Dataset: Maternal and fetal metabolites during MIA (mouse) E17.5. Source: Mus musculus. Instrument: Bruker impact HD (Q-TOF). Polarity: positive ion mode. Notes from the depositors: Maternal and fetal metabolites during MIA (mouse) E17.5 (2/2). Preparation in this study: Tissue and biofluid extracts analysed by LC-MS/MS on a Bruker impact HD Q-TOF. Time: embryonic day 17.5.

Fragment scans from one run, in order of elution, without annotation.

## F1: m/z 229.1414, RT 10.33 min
229.140 100
223.908 19
212.107 16
186.976 16
119.975 13
183.104 12
159.967 11
204.980 10
211.127 10
113.984 9

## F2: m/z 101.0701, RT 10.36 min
101.070 100
89.002 11

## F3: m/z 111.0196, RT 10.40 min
97.008 100
106.014 65
109.020 35
88.002 34
111.024 19
100.007 17
102.956 11
108.882 6

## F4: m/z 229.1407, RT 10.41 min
229.143 100
163.970 22
189.098 8

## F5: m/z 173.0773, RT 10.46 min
173.078 100
77.119 12
131.061 5

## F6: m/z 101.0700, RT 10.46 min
101.069 100
98.005 28
89.002 8

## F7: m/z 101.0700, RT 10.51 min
101.070 100
98.009 15

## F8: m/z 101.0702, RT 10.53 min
101.070 100
98.008 12
89.002 11
97.011 3

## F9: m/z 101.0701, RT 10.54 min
101.070 100
98.008 11
89.786 5
79.498 4

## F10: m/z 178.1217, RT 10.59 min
178.121 100
119.050 15
135.925 14
171.950 7
173.944 5

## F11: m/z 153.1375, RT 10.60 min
153.137 100
110.030 9

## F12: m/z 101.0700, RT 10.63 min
101.070 100
98.009 12
99.004 5
76.931 3

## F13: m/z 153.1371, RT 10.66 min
153.138 100
121.028 10
111.092 9

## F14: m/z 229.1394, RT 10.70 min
229.138 100
118.965 15
182.963 10
120.977 10
189.076 9
119.970 9
200.970 8
186.976 8
130.916 6

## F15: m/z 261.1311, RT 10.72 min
261.129 100
80.945 12
219.108 10
243.120 8
196.005 8
172.998 7
210.886 7
259.111 6
220.864 6

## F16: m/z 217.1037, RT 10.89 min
217.105 100
80.945 11
103.036 5
192.957 4
151.938 3
160.040 3
171.944 3

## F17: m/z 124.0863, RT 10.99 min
124.086 100
115.964 4

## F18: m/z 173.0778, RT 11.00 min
173.078 100
130.127 15
90.973 7
130.059 7

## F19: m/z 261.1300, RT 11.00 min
261.130 100
259.113 19
184.892 13
233.874 10
80.951 9
204.081 9
218.091 8
176.039 7
151.971 7
170.951 6

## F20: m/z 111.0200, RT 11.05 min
97.008 100
109.016 59
98.009 38
100.012 32
106.013 31
87.005 25
97.133 21
96.010 14

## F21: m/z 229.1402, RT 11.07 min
229.139 100
211.123 18
145.954 16
204.996 11
149.070 11
183.974 10
145.077 8
121.080 8
172.100 8
79.053 7

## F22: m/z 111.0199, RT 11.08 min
106.014 100
97.009 92
88.004 68
109.019 39
98.007 16
100.008 16
78.999 15
89.001 14
96.008 14
93.003 13

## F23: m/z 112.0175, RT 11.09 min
97.010 100
88.003 47
109.020 34
98.006 34
107.013 26
100.012 24
89.002 22
106.016 15
101.010 14
107.965 13

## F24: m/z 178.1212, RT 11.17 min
178.121 100
119.046 24
152.068 13
135.927 9
106.051 9
138.097 7
153.939 6
160.085 5

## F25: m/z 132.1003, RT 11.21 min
111.019 100
106.014 36
120.022 26
121.967 22
115.964 15
90.976 14
113.012 14
86.095 13
121.021 13
97.010 12

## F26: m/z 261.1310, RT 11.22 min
261.131 100
175.001 12
220.864 9
171.116 9
215.057 7
242.145 5

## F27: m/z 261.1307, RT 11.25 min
261.131 100
199.064 17
80.948 11
259.110 10
228.894 9
150.103 9
236.902 8
177.965 6
219.094 6
238.883 6

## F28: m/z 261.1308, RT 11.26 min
261.133 100
184.891 9
227.060 8
233.896 7
80.950 6
125.030 6
175.010 5
161.093 5
194.936 5
137.058 4

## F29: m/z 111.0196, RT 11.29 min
97.011 100
109.018 53
106.014 30
107.012 23
111.018 23
100.012 20
88.008 20
90.087 15
79.000 15
98.004 13

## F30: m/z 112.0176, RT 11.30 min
97.008 100
106.014 57
100.010 36
98.007 35
89.002 24
88.007 23
109.016 16
98.977 15
84.945 12
90.007 11

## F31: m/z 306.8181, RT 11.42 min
305.157 100
80.948 24
305.303 16
295.925 11
250.910 10
271.889 10
290.258 9
138.907 8
184.884 7
200.118 7

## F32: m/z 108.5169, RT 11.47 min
108.514 100
108.080 87

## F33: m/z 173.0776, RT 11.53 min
173.076 100
132.106 13
128.106 10

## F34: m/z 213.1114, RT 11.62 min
213.114 100
130.932 7
126.989 6

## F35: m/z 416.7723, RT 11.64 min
80.947 100
185.884 18
358.875 13
205.952 12
268.083 12
398.109 12
415.166 12
109.968 12
184.885 12
181.925 11

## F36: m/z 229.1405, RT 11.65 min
229.141 100
188.979 6
190.126 6
186.985 5
200.973 5
145.948 5
146.951 5
158.961 5
181.968 4
182.893 3

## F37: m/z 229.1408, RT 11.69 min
229.139 100
190.089 7
130.972 6
163.960 5
127.098 5
186.977 4
125.067 4
142.988 4
162.996 4
172.905 3

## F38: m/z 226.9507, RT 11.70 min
90.976 100
161.967 43
158.965 33
186.981 20
117.977 19
102.077 14
80.945 13
163.967 9
200.975 9
116.969 8

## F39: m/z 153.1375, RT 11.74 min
153.138 100
134.060 10
89.058 10
135.054 9
132.080 8

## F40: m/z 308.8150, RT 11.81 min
80.947 100
307.149 29
240.857 28
242.851 25
190.060 22
82.943 21
237.981 21
306.302 20
307.218 20
140.899 19

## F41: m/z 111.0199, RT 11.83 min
97.009 100
106.015 82
88.004 59
109.010 29
98.006 16
100.010 16
89.003 14

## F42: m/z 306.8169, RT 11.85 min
80.946 100
305.153 50
138.904 24
90.976 22
305.303 21
212.246 19
213.236 17
187.101 17
107.965 16
239.006 14

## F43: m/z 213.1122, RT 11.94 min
213.112 100
108.079 10
147.068 7

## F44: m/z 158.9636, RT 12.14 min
90.975 100
117.957 5

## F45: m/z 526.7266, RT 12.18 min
190.900 100
210.224 19
359.823 18
357.144 17
158.963 16
508.979 15
206.004 15
301.344 15
433.712 15
352.789 14

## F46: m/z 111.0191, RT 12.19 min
106.014 100
97.008 75
109.012 37
91.007 21
100.009 20
99.931 19
84.993 14
101.122 10

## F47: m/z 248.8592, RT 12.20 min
80.947 100
247.165 33
124.088 19
190.050 16
189.118 15
239.844 12
90.974 11
125.087 11
191.167 11
82.944 9

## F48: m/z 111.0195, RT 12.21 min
97.006 100
88.005 65
109.019 49
93.018 47
100.010 22
111.021 14

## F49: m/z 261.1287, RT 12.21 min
261.132 100
203.989 9
238.002 9
125.031 8
175.035 7
233.896 7
90.978 7
176.089 7
219.120 7
256.889 7

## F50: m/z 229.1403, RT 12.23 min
229.139 100
119.975 10
186.982 9
121.979 6
131.982 6
148.087 6
100.077 5
161.006 4
205.005 4
189.119 4

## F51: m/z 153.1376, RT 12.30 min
153.140 100
110.058 11

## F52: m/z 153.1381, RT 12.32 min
153.138 100
110.070 15

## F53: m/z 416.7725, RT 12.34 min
80.947 100
90.976 40
190.905 16
82.942 14
251.850 14
184.885 13
109.040 12
252.884 12
254.938 12
264.851 12

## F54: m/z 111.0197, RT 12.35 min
97.009 100
109.016 77
98.004 55
111.019 50
92.907 32
88.002 29
89.001 29
100.012 27

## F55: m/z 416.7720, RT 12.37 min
80.948 100
190.899 22
90.977 19
284.809 14
414.228 11
414.713 11
208.913 10
414.347 9
171.002 8
201.077 7

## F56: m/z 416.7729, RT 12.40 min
80.948 100
190.903 20
82.942 18
415.251 15
414.286 15
148.980 14
246.938 14
173.070 13
184.891 13
132.985 12

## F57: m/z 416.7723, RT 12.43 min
80.948 100
184.891 12
248.855 12
82.943 10
208.909 10
223.882 10
180.872 9
215.025 9
158.958 9
247.043 8

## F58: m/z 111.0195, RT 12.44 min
106.016 100
97.008 88
107.009 55
83.059 49
92.901 24

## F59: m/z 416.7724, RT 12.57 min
80.946 100
82.944 56
299.116 15
80.901 14
255.917 14
184.889 13
280.869 13
398.113 12
359.148 12
415.002 12

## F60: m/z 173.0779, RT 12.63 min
173.077 100
130.065 8
157.077 5
148.978 4
151.944 3

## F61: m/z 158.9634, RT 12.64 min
90.976 100
158.963 5

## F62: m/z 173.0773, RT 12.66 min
173.081 100
130.062 46
133.932 12
151.941 10

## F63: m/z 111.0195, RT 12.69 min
88.004 100
97.009 97
109.019 68
100.013 58
98.005 33
106.013 33
102.039 30

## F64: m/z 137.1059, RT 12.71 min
137.106 100
123.064 12
122.073 11
117.936 10
110.064 9
116.979 8

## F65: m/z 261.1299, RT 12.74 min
261.130 100
184.043 13
194.011 13
217.159 12
232.108 10
145.104 9
238.884 9
203.177 8
217.018 8
227.030 8

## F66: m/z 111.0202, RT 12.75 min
97.009 100
103.943 38
88.002 29
109.018 28
78.998 25
106.012 25
107.011 25
89.004 19
81.044 17

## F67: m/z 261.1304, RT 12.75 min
261.129 100
90.976 12
228.895 8
251.760 7
209.885 7
135.003 6
256.009 6
203.120 5
223.888 5
234.898 5

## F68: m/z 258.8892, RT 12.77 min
90.975 100
257.140 23
190.023 15
177.081 12
217.000 12
210.095 11
140.904 10
176.085 10
117.960 9
213.009 9

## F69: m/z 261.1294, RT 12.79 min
261.129 100
80.948 13
236.223 13
212.972 11
124.087 10
237.997 10
116.972 9
222.993 9
245.142 9
238.882 8

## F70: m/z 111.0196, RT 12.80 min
88.004 100
97.010 91
106.015 47
98.011 39
91.007 35
109.019 34
104.998 26
92.944 18

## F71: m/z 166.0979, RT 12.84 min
166.101 100
124.084 71
120.983 10
125.103 10
82.945 9
125.088 8
123.079 7
148.084 6

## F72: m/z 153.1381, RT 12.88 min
153.137 100
125.106 5
111.091 4
135.928 4
123.080 3
124.087 2

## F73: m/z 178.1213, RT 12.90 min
178.119 100
121.086 10
137.112 9
107.958 8
108.906 7
153.936 6
124.074 6
122.054 5

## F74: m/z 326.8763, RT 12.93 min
158.964 100
90.976 52
261.895 51
279.907 29
238.879 17
233.897 11
302.859 11
156.882 10
197.091 9
247.890 9

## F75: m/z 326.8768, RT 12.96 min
90.976 100
158.962 59
261.893 45
279.907 36
216.924 20
108.984 14
176.970 13
192.894 13
251.910 12
243.892 11

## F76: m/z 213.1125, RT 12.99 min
213.112 100
130.084 6
149.094 5

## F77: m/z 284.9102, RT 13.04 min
216.922 100
261.895 54
80.946 45
279.904 39
168.034 33
218.919 29
90.976 22
173.092 18
210.879 17
283.203 16

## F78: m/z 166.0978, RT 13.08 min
166.095 100
124.086 60
148.089 32
123.056 13
125.082 11
107.965 9
123.085 9
149.087 5

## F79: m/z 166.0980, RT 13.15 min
166.102 100
124.084 77
125.105 18
148.091 16
83.057 16
148.045 11
107.059 11
107.965 8
80.950 6
139.976 6

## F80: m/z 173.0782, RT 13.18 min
173.079 100
130.060 16
131.074 8
148.087 6

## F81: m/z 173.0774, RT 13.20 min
173.078 100
130.061 8
131.056 6
148.979 6
151.943 5

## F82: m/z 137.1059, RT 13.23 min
137.107 100
80.945 18
95.060 9
123.073 8

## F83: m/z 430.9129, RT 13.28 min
226.952 100
158.965 41
429.309 17
82.944 16
90.977 14
429.231 13
428.325 12
184.894 9
226.009 9
312.983 8

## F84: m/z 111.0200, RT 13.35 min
97.011 100
106.013 72
100.012 59
100.946 29

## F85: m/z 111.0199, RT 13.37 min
97.007 100
106.013 91
109.017 71
100.015 51
96.934 31
88.001 17

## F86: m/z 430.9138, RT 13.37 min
226.951 100
179.077 19
90.977 17
257.927 16
250.887 14
336.086 12
428.313 11
190.903 11
252.872 11
264.852 11

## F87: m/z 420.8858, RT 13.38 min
226.950 100
216.930 39
218.921 36
90.976 33
80.949 27
82.941 23
228.955 13
305.940 13
352.894 12
354.870 12

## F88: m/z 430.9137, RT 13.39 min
226.950 100
90.975 51
429.321 23
158.960 17
216.928 17
362.926 13
82.945 12
314.874 12
300.050 11
134.950 11

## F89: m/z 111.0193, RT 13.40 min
97.010 100
98.008 85
107.977 23

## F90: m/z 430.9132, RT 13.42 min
226.948 100
90.974 28
80.947 26
158.963 17
428.315 14
362.923 11
162.998 9
345.250 9
400.294 8
304.991 7

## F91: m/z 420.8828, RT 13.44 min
216.922 100
226.953 47
419.282 16
158.961 15
352.894 15
419.146 14
419.353 12
82.941 11
140.049 10
252.967 9

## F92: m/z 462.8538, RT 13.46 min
226.951 100
158.964 52
90.975 21
216.919 17
270.990 13
226.920 11
404.098 11
280.951 10
122.975 9
135.007 9

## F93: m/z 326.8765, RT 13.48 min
158.964 100
90.976 49
190.904 26
261.894 18
267.045 10
290.984 10
198.999 8
263.889 8
262.896 8
217.915 8

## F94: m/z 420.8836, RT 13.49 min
216.925 100
226.952 83
90.976 47
158.966 22
140.901 13
215.077 13
355.184 13
419.180 12
80.947 12
215.890 12

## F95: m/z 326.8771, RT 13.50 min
90.975 100
158.964 76
261.890 13
281.897 13
284.911 12
216.921 10
208.914 10
326.877 9
325.143 9
212.878 8

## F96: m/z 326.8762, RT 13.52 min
90.977 100
158.965 71
261.899 26
190.895 20
132.985 15
80.945 13
285.918 13
81.080 11
166.970 11
233.903 11

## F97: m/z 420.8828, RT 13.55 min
216.922 100
226.948 47
90.976 24
218.920 24
82.946 20
352.897 17
138.911 16
304.973 15
80.945 15
309.208 13

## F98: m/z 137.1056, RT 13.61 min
137.105 100
123.077 8
121.081 8
97.066 7

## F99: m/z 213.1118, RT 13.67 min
213.113 100
173.096 14
91.958 9
157.026 5
182.083 4
145.161 4
149.109 3

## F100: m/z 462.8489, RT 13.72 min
226.950 100
158.964 73
90.975 51
184.889 22
460.341 10
229.069 9
392.892 9
134.962 9
189.013 9
241.052 8
